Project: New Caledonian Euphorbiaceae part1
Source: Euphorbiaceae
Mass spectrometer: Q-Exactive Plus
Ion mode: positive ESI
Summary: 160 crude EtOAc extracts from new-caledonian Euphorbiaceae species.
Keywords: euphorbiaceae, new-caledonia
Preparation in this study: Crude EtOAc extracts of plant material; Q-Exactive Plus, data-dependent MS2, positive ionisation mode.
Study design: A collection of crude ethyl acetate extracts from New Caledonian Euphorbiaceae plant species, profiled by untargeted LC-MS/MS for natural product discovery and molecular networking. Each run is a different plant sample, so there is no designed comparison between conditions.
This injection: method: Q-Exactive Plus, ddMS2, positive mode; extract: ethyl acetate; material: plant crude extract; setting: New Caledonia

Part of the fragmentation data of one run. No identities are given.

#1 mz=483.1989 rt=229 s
483.1988 = 100 / 465.1881 = 13 / 447.1754 = 12 / 438.5200 = 1 / 306.1391 = 7 / 305.1355 = 61 / 287.1249 = 13 / 277.1408 = 3 / 270.1184 = 2 / 269.1147 = 15 / 259.1298 = 1 / 251.1038 = 1 / 214.0971 = 2 / 201.0521 = 8 / 186.1015 = 1 / 173.1332 = 1 / 161.0598 = 4 / 121.1011 = 1 / 114.0918 = 2 / 107.0856 = 1 / 95.0860 = 2 / 81.0705 = 2

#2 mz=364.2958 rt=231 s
364.2956 = 69 / 346.2848 = 12 / 229.1736 = 6 / 228.1705 = 71 / 212.1756 = 5 / 211.1636 = 3 / 210.1600 = 32 / 196.1807 = 8 / 151.1118 = 4 / 137.1328 = 4 / 109.1014 = 4 / 107.0857 = 4 / 97.0652 = 6 / 95.0859 = 14 / 93.0703 = 5 / 84.0560 = 14 / 81.0703 = 50 / 79.0548 = 2 / 72.0562 = 7 / 69.0705 = 42 / 67.0549 = 3 / 60.0563 = 100

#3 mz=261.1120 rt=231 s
261.1098 = 59 / 244.1053 = 9 / 243.1012 = 100 / 225.0905 = 8 / 215.1062 = 21 / 207.0645 = 7 / 201.0907 = 10 / 201.0546 = 7 / 199.1125 = 8 / 199.0750 = 9 / 197.0968 = 6 / 189.0906 = 30 / 189.0547 = 26 / 185.0594 = 9 / 173.0962 = 4 / 173.0594 = 3 / 171.1168 = 8 / 161.0597 = 16 / 159.1168 = 7 / 145.1010 = 8 / 107.0858 = 4 / 105.0701 = 6

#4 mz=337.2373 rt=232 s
337.2376 = 33 / 283.2057 = 17 / 161.1323 = 16 / 153.0911 = 17 / 149.1323 = 17 / 149.0960 = 30 / 147.1167 = 32 / 139.0750 = 17 / 135.1167 = 30 / 135.0804 = 100 / 133.1012 = 24 / 123.1169 = 16 / 121.1014 = 33 / 111.0805 = 26 / 109.1013 = 28 / 107.0857 = 36 / 105.0701 = 16 / 95.0859 = 39 / 93.0702 = 38 / 81.0704 = 27 / 69.0703 = 17 / 60.0562 = 30

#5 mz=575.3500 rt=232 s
226.1503 = 20 / 225.1469 = 100 / 210.1597 = 3 / 208.1442 = 5 / 194.1284 = 3 / 182.1283 = 2 / 169.1171 = 2 / 168.1129 = 16 / 141.0895 = 4 / 124.0868 = 2 / 84.0560 = 4

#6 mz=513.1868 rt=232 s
376.0826 = 4 / 375.0820 = 31 / 357.0721 = 5 / 333.0600 = 12 / 315.0496 = 3 / 297.0388 = 2 / 237.0505 = 6 / 219.0402 = 5 / 208.0434 = 7 / 207.0399 = 100 / 195.0397 = 5 / 183.0287 = 9 / 165.0182 = 14 / 139.0386 = 5 / 69.0704 = 4

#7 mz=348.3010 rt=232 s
348.3007 = 100 / 330.2897 = 17 / 280.2377 = 21 / 262.2272 = 25 / 212.1755 = 19 / 196.1807 = 51 / 194.1652 = 17 / 140.1179 = 11 / 135.1166 = 21 / 129.1217 = 4 / 128.1182 = 77 / 109.1014 = 8 / 107.0858 = 16 / 95.0858 = 10 / 93.0702 = 20 / 86.0967 = 6 / 84.0811 = 10 / 81.0703 = 31 / 79.0546 = 5 / 72.0562 = 10 / 69.0704 = 39 / 60.0563 = 87

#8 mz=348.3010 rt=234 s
348.3007 = 59 / 331.2929 = 8 / 330.2898 = 18 / 280.2383 = 20 / 263.2316 = 9 / 262.2278 = 24 / 197.1843 = 14 / 196.1806 = 49 / 194.1649 = 14 / 140.1181 = 10 / 135.1168 = 24 / 129.1220 = 10 / 128.1182 = 86 / 109.1015 = 8 / 107.0856 = 16 / 95.0859 = 8 / 93.0702 = 26 / 84.0813 = 11 / 81.0703 = 34 / 72.0562 = 10 / 69.0704 = 40 / 60.0563 = 100

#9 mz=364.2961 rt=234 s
364.2955 = 100 / 346.2852 = 24 / 228.1705 = 40 / 225.1469 = 13 / 212.1755 = 32 / 211.1634 = 5 / 210.1600 = 52 / 194.1652 = 10 / 192.1495 = 6 / 153.1273 = 15 / 135.1166 = 17 / 109.1014 = 8 / 107.0857 = 14 / 95.0859 = 14 / 93.0702 = 18 / 84.0560 = 23 / 81.0703 = 48 / 79.0547 = 5 / 72.0562 = 44 / 71.0497 = 9 / 69.0704 = 30 / 60.0563 = 54

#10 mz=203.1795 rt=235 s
203.1793 = 100 / 175.1479 = 16 / 161.1323 = 22 / 161.0959 = 4 / 148.1200 = 6 / 147.1167 = 54 / 135.1169 = 4 / 133.1012 = 36 / 123.1170 = 11 / 121.1013 = 18 / 120.0890 = 4 / 119.0856 = 58 / 109.1013 = 46 / 107.0858 = 29 / 105.0701 = 33 / 95.0859 = 56 / 93.0703 = 14 / 91.0545 = 4 / 84.9601 = 9 / 81.0703 = 23 / 69.0704 = 10 / 67.0548 = 7

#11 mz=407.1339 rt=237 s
357.0964 = 7 / 347.1122 = 6 / 329.1015 = 4 / 316.0899 = 14 / 315.0862 = 100 / 305.1016 = 15 / 304.0935 = 5 / 301.1061 = 4 / 291.1225 = 5 / 289.1068 = 25 / 287.0913 = 7 / 277.1077 = 5 / 272.0677 = 4 / 265.1068 = 8 / 260.0997 = 7 / 259.0963 = 47 / 259.0609 = 5 / 247.0966 = 5 / 217.0858 = 12 / 196.1807 = 4 / 93.0702 = 4 / 60.0563 = 9

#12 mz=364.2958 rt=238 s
364.2956 = 84 / 346.2856 = 16 / 228.1705 = 87 / 212.1757 = 44 / 210.1600 = 28 / 196.1811 = 9 / 194.1651 = 43 / 151.1115 = 12 / 150.1277 = 10 / 135.1168 = 15 / 133.1012 = 16 / 125.0951 = 11 / 123.1167 = 10 / 109.1014 = 23 / 107.0858 = 46 / 95.0859 = 31 / 93.0702 = 46 / 81.0703 = 95 / 79.0547 = 11 / 72.0562 = 100 / 69.0705 = 61 / 60.0563 = 58

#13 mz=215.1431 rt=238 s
215.1430 = 100 / 200.1192 = 1 / 197.1323 = 1 / 188.1514 = 1 / 187.1481 = 7 / 173.0960 = 1 / 159.1164 = 3 / 146.1045 = 1 / 145.1012 = 13 / 131.0856 = 1

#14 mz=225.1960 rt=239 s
225.1960 = 100 / 143.1179 = 21 / 101.1157 = 5 / 100.1124 = 85 / 83.0860 = 14 / 61.0403 = 10 / 55.0546 = 3

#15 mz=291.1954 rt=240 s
291.1954 = 30 / 273.1847 = 34 / 249.1481 = 30 / 147.0804 = 74 / 145.1012 = 68 / 135.0804 = 100 / 131.0856 = 52 / 125.0962 = 29 / 121.0649 = 38 / 119.0857 = 95 / 117.0701 = 46 / 109.0650 = 47 / 107.0858 = 47 / 105.0701 = 40 / 97.1016 = 40 / 95.0859 = 33 / 93.0703 = 52 / 83.0859 = 32 / 81.0704 = 83 / 79.0547 = 50 / 67.0548 = 47 / 55.0550 = 33

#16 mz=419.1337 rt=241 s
419.1339 = 18 / 402.1263 = 14 / 401.1230 = 72 / 388.1116 = 20 / 387.1074 = 100 / 373.0908 = 17 / 361.0916 = 17 / 359.1126 = 46 / 357.0611 = 9 / 346.1009 = 11 / 345.0966 = 64 / 344.0888 = 27 / 341.1017 = 18 / 329.0656 = 18 / 327.0859 = 19 / 317.1017 = 25 / 314.0756 = 12 / 313.0708 = 63 / 303.0860 = 16 / 302.0782 = 11 / 289.1064 = 13 / 275.0916 = 11

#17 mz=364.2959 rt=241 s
364.2957 = 65 / 346.2860 = 8 / 289.1029 = 12 / 228.1708 = 61 / 212.1757 = 86 / 210.1601 = 27 / 194.1651 = 22 / 151.1115 = 10 / 150.1281 = 10 / 135.1169 = 15 / 133.1012 = 14 / 123.1173 = 11 / 109.1015 = 18 / 107.0858 = 52 / 95.0860 = 25 / 93.0703 = 45 / 85.0653 = 15 / 81.0704 = 74 / 79.0547 = 11 / 72.0562 = 100 / 69.0705 = 43 / 60.0563 = 49

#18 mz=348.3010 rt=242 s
348.3009 = 66 / 280.2383 = 17 / 262.2269 = 5 / 197.1846 = 7 / 196.1809 = 90 / 194.1650 = 6 / 140.1181 = 10 / 135.1167 = 11 / 129.1214 = 6 / 128.1183 = 100 / 109.1017 = 8 / 107.0859 = 40 / 97.0651 = 5 / 95.0860 = 11 / 93.0703 = 43 / 86.0969 = 9 / 85.0653 = 24 / 81.0704 = 12 / 79.0546 = 6 / 72.0563 = 7 / 69.0705 = 43 / 60.0563 = 100

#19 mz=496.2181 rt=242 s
419.1335 = 29 / 401.1236 = 30 / 387.1080 = 59 / 373.1281 = 32 / 360.1157 = 19 / 359.1125 = 94 / 349.1301 = 10 / 345.1339 = 10 / 345.0987 = 47 / 344.0895 = 31 / 341.1025 = 38 / 331.1174 = 40 / 329.0673 = 10 / 327.0864 = 26 / 317.1022 = 31 / 313.1070 = 36 / 313.0731 = 10 / 291.1226 = 9 / 289.1051 = 38 / 288.0995 = 100 / 185.0810 = 11 / 161.0594 = 10

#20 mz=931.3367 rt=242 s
482.1869 = 19 / 481.1837 = 100 / 442.1187 = 3 / 441.1158 = 17 / 413.1211 = 5 / 399.1037 = 4 / 355.0790 = 3 / 354.0721 = 2 / 303.1206 = 4 / 272.0657 = 2 / 255.0637 = 2 / 201.0523 = 3

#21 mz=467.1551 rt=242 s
373.1280 = 5 / 345.1325 = 4 / 332.1207 = 15 / 331.1175 = 100 / 316.0927 = 4 / 313.1062 = 4 / 303.1224 = 6 / 301.1066 = 13 / 299.0911 = 5 / 292.0948 = 4 / 289.1046 = 6 / 288.0991 = 28 / 273.1112 = 5 / 272.1035 = 9 / 271.0961 = 9 / 265.1073 = 3 / 257.0809 = 6 / 255.1015 = 17 / 249.0754 = 3 / 229.0859 = 4 / 227.1064 = 6 / 63.9557 = 4

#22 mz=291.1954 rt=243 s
291.1942 = 27 / 273.1868 = 31 / 161.0962 = 34 / 161.0595 = 57 / 149.0960 = 26 / 147.0805 = 51 / 145.1011 = 53 / 135.0805 = 100 / 133.1012 = 27 / 131.0857 = 51 / 119.0857 = 68 / 117.0700 = 36 / 109.0651 = 51 / 107.0857 = 38 / 105.0702 = 35 / 95.0862 = 30 / 93.0702 = 46 / 91.0546 = 45 / 81.0704 = 65 / 79.0547 = 34 / 67.0548 = 34 / 57.0342 = 56

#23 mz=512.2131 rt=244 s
373.1288 = 6 / 332.1207 = 13 / 331.1177 = 100 / 313.1074 = 4 / 303.1219 = 7 / 301.1059 = 5 / 299.0912 = 2 / 288.0984 = 12 / 271.0974 = 2 / 255.1013 = 6 / 249.0755 = 2 / 161.0598 = 29

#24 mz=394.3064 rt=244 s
394.3050 = 18 / 344.1135 = 4 / 326.1017 = 5 / 311.1172 = 46 / 258.1809 = 28 / 212.1750 = 4 / 196.1805 = 17 / 182.1537 = 12 / 161.0596 = 8 / 153.1271 = 5 / 137.1324 = 4 / 135.1171 = 11 / 107.0859 = 7 / 98.0968 = 79 / 95.0859 = 11 / 93.0701 = 5 / 81.0704 = 54 / 79.0546 = 2 / 72.0560 = 8 / 69.0704 = 19 / 60.0563 = 100 / 57.0705 = 3

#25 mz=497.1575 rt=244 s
359.1125 = 40 / 345.0967 = 25 / 289.1060 = 32 / 273.2672 = 26 / 253.0884 = 25 / 229.2010 = 24 / 207.0398 = 38 / 161.0593 = 100 / 109.0508 = 20 / 100.0093 = 20 / 74.9903 = 22 / 60.0558 = 31

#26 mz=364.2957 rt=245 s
364.2953 = 15 / 333.2729 = 18 / 332.2694 = 100 / 264.2071 = 13 / 228.1707 = 6 / 210.1602 = 9 / 196.1806 = 13 / 196.1437 = 6 / 194.1651 = 8 / 180.1494 = 12 / 152.1183 = 9 / 137.0961 = 8 / 112.0871 = 7 / 110.0727 = 11 / 109.1013 = 5 / 93.0703 = 8 / 84.0811 = 7 / 84.0560 = 8 / 81.0703 = 10 / 72.0561 = 7 / 69.0704 = 10 / 60.0563 = 12

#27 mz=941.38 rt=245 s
484.1895 = 2 / 483.1893 = 28 / 482.1864 = 100 / 481.1832 = 85 / 331.1165 = 3 / 303.1204 = 3 / 201.0525 = 3 / 161.0597 = 5

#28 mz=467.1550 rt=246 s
373.1278 = 5 / 332.1209 = 15 / 331.1174 = 100 / 316.0937 = 4 / 313.1066 = 4 / 303.1219 = 7 / 301.1064 = 14 / 299.0910 = 4 / 289.1042 = 7 / 288.0990 = 28 / 273.1102 = 4 / 272.1036 = 9 / 271.0962 = 9 / 265.1058 = 4 / 258.0875 = 3 / 257.0804 = 6 / 255.1014 = 17 / 249.0758 = 3 / 243.1014 = 3 / 240.0777 = 3 / 229.0856 = 4 / 227.1066 = 7

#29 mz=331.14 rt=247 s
331.1380 = 4 / 316.1137 = 5 / 315.1098 = 11 / 302.0923 = 4 / 301.0897 = 38 / 300.0865 = 100

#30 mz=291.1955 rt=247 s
273.1846 = 32 / 147.0803 = 97 / 145.1010 = 50 / 143.0854 = 25 / 135.0804 = 37 / 131.0855 = 47 / 125.0961 = 31 / 121.0648 = 25 / 119.0856 = 100 / 117.0700 = 38 / 109.1013 = 21 / 107.0858 = 44 / 105.0701 = 26 / 97.1015 = 54 / 95.0859 = 29 / 93.0703 = 39 / 91.0545 = 37 / 83.0862 = 31 / 81.0703 = 79 / 79.0547 = 49 / 67.0548 = 44 / 55.0549 = 43
